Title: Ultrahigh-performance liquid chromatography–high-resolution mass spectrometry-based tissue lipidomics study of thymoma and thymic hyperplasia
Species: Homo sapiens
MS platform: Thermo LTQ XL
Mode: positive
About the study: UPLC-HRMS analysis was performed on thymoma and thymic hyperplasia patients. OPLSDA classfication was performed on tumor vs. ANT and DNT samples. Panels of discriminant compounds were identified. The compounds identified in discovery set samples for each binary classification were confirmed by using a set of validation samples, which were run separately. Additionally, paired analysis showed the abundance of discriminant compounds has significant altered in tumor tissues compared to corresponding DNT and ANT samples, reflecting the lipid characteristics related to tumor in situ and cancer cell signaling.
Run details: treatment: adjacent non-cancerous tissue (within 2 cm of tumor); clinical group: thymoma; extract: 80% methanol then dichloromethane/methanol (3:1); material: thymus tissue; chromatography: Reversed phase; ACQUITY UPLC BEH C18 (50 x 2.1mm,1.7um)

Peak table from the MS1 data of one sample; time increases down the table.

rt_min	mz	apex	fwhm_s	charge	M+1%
5.93	828.549	1.1e4	19	1	48
5.93	443.395	1.1e4	43	-	-
5.93	691.575	7.1e3	13	1	64
5.93	760.532	6.3e3	6	-	-
5.94	806.535	3.3e4	16	-	-
5.94	790.574	2.3e4	16	1	43
5.94	427.389	1.8e4	46	-	-
5.94	429.391	1.6e4	26	-	-
5.94	807.618	1.3e4	3	-	-
5.94	429.386	9.4e3	4	-	-
5.94	1194.816	8.3e3	12	-	-
5.96	809.587	6.4e4	16	-	-
5.96	770.569	4.0e4	23	-	-
5.96	786.527	3.6e4	41	-	-
5.96	554.477	1.2e4	15	1	41
5.96	806.657	6.7e3	8	-	-
5.97	764.558	3.2e4	15	1	47
5.97	858.599	2.0e4	21	1	45
5.97	370.355	1.1e4	28	-	-
5.97	708.510	8.2e3	31	1	55
5.97	473.394	6.8e3	7	-	-
5.97	806.683	6.3e3	13	-	-
5.99	429.421	1.1e4	7	-	-
5.99	723.514	7.0e3	15	-	-
6.01	807.544	1.4e4	7	-	-
6.01	429.419	1.2e4	24	-	-
6.02	904.592	1.4e4	8	1	38
6.02	750.562	7.1e3	25	-	-
6.02	338.334	6.3e3	13	-	-
6.02	492.476	6.1e3	9	-	-
6.04	771.571	1.7e4	21	-	-
6.04	890.573	1.4e4	10	1	54
6.04	555.546	6.8e3	5	-	-
6.06	767.686	1.7e4	19	1	47
6.07	572.442	8.4e3	7	-	-
6.09	703.464	2.1e4	15	1	44
6.09	703.400	1.1e4	21	1	54
6.09	789.668	6.9e3	26	-	-
6.09	428.337	6.2e3	43	-	-
6.10	773.538	6.8e4	17	1	46
6.10	715.552	2.5e4	16	2	97
6.10	841.524	1.4e4	19	-	-
6.10	703.818	9.9e3	12	2	53
6.10	703.942	7.2e3	16	2	91
6.10	703.924	6.9e3	15	2	120
6.10	703.213	6.8e3	12	1	49
6.12	704.478	1.1e4	17	-	-
6.12	813.528	9.4e3	15	-	-
6.12	703.308	8.8e3	7	1	68
6.12	703.914	8.0e3	14	2	84
6.12	703.883	7.7e3	15	-	-
6.12	1073.830	7.6e3	8	2	111
6.12	689.565	6.1e3	8	-	-
6.14	742.533	1.3e4	17	-	-
6.14	704.389	1.1e4	18	-	-
6.14	176.147	1.1e4	21	-	-
6.14	176.022	1.1e4	15	-	-
6.14	771.547	9.8e3	13	-	-
6.14	1066.837	9.1e3	11	2	182
6.14	703.277	8.0e3	14	1	73
6.14	538.165	7.5e3	6	-	-
6.14	966.144	6.0e3	22	-	-
6.15	175.896	2.5e4	23	-	-
6.15	722.546	2.5e4	13	2	99
6.15	704.517	2.0e4	14	1	30
6.15	707.556	2.0e4	17	1	33
6.15	704.503	1.4e4	17	1	38
6.15	907.516	9.5e3	22	-	-
6.15	703.253	9.0e3	7	-	-
6.15	686.569	8.4e3	11	-	-
6.15	703.860	7.7e3	12	1	54
6.15	703.892	7.6e3	15	-	-
6.15	705.748	7.5e3	14	1	45
6.15	703.203	7.4e3	16	-	-
6.15	704.119	6.8e3	17	3	133
6.17	703.645	4.0e4	14	1	43
6.17	703.487	2.8e4	9	1	43
6.17	371.265	2.6e4	15	2	37
6.17	703.708	2.0e4	23	1	33
6.17	705.613	1.4e4	15	-	-
6.17	703.337	8.7e3	18	2	105
6.17	385.342	6.6e3	7	-	-
6.18	703.658	2.8e4	19	1	39
6.18	703.674	2.2e4	21	1	50
6.18	705.604	1.8e4	17	-	-
6.18	384.357	1.3e4	36	-	-
6.18	384.336	1.3e4	27	-	-
6.18	704.660	1.1e4	24	-	-
6.18	793.592	1.0e4	14	-	-
6.18	704.070	7.2e3	8	3	93
6.20	740.558	6.1e4	23	1	41
6.20	708.542	3.8e4	21	1	22
6.20	703.506	3.3e4	15	1	47
6.20	703.792	1.1e4	14	-	-
6.20	776.579	1.1e4	15	-	-
6.20	714.556	8.0e3	10	2	90
6.20	703.289	7.5e3	11	-	-
6.20	706.512	7.4e3	12	-	-
6.20	772.551	6.1e3	21	-	-
6.21	703.496	2.9e4	16	1	51
6.21	787.528	2.8e4	24	1	36
6.21	703.416	1.5e4	10	3	84
6.21	581.560	9.6e3	7	-	-
6.21	518.491	8.8e3	18	-	-
6.21	558.485	8.2e3	16	-	-
6.21	704.700	6.3e3	17	-	-
6.23	706.597	1.7e4	8	-	-
6.23	703.380	1.2e4	19	-	-
6.23	703.370	1.0e4	16	-	-
6.23	703.315	9.6e3	16	-	-
6.23	775.544	7.9e3	13	-	-
6.23	704.002	7.0e3	13	-	-
6.24	704.549	6.6e4	15	1	26
6.24	703.362	1.1e4	16	3	180
6.26	704.613	4.7e4	5	1	18
6.26	704.539	3.7e4	13	-	-
6.26	703.825	8.4e3	13	-	-
6.26	703.986	6.9e3	13	-	-
6.28	704.533	2.6e4	20	-	-
6.28	703.808	8.6e3	16	-	-
6.28	703.242	6.4e3	14	-	-
6.29	703.623	5.3e4	18	1	33
6.29	685.565	1.5e4	21	-	-
6.29	808.602	1.3e4	16	-	-
6.29	732.581	1.3e4	6	-	-
6.29	703.868	1.0e4	20	-	-
6.29	703.851	9.9e3	17	-	-
6.29	391.778	7.6e3	18	-	-
6.29	703.189	5.9e3	14	-	-
6.31	198.270	2.1e4	16	-	-
6.31	200.131	1.7e4	9	-	-
6.31	755.051	1.3e4	18	-	-
6.31	724.518	9.0e3	14	-	-
6.31	763.051	6.1e3	13	-	-
6.32	703.531	5.8e4	18	-	-
6.32	782.510	4.0e4	15	1	62
6.32	782.497	3.8e4	19	1	58
6.32	782.620	3.7e4	17	1	52
6.32	782.652	2.5e4	11	1	48
6.32	704.637	2.0e4	18	-	-
6.32	384.338	1.2e4	19	-	-
6.32	782.709	1.1e4	18	-	-
6.32	782.701	1.0e4	19	-	-
6.32	185.377	8.3e3	16	-	-
6.32	706.560	7.6e3	5	-	-
6.32	709.548	6.0e3	7	-	-
6.34	783.537	4.8e4	12	1	24
6.34	704.623	3.8e4	18	-	-
6.34	424.451	2.2e4	18	-	-
6.34	703.495	2.0e4	3	-	-
6.34	820.523	1.9e4	17	1	36
6.34	429.420	1.4e4	14	-	-
6.34	864.630	1.2e4	18	-	-
6.34	1165.910	8.7e3	18	1	68
6.35	790.536	6.8e4	17	1	48
6.35	735.563	2.1e4	21	-	-
6.35	195.645	2.1e4	18	-	-
6.35	200.134	1.6e4	10	-	-
6.35	755.555	1.3e4	14	-	-
6.35	195.896	1.0e4	18	-	-
6.35	966.192	8.8e3	4	-	-
6.35	782.337	8.3e3	15	3	185
6.35	782.817	6.8e3	15	-	-
6.35	241.550	6.2e3	5	-	-
6.37	804.550	5.8e4	16	1	50
6.37	766.527	1.8e4	19	-	-
6.37	762.548	9.9e3	11	-	-
6.37	793.561	7.8e3	9	-	-
6.37	783.719	7.7e3	18	-	-
6.37	782.362	7.4e3	13	-	-
6.37	1146.348	6.1e3	7	-	-
6.38	783.604	5.1e4	13	-	-
6.38	703.521	2.4e4	11	-	-
6.38	429.415	1.4e4	6	-	-
6.38	130.159	1.2e4	15	-	-
6.38	410.761	1.1e4	17	-	-
6.38	704.628	1.0e4	10	-	-
6.38	782.386	8.4e3	6	3	160
6.38	782.744	8.0e3	18	-	-
6.38	729.616	6.4e3	9	-	-
6.40	102.091	5.7e4	170	-	-
6.40	783.645	1.8e4	17	-	-
6.40	783.496	1.1e4	15	-	-
6.40	766.541	9.1e3	11	-	-
6.40	338.333	8.9e3	8	-	-
6.40	782.321	7.2e3	15	-	-
6.40	782.305	6.6e3	13	2	119
6.40	721.585	6.2e3	15	-	-
6.41	928.589	1.3e4	13	1	57
6.41	782.351	1.0e4	6	3	172
6.41	782.371	8.3e3	9	-	-
6.41	743.579	7.0e3	24	-	-
6.43	782.460	2.2e4	13	1	46
6.43	782.681	1.8e4	10	1	56
6.43	703.681	1.3e4	5	-	-
6.43	866.521	1.1e4	13	-	-
6.43	783.694	9.8e3	14	-	-
6.43	783.461	9.5e3	13	-	-
6.43	754.537	8.3e3	27	-	-
6.43	808.500	6.0e3	10	-	-
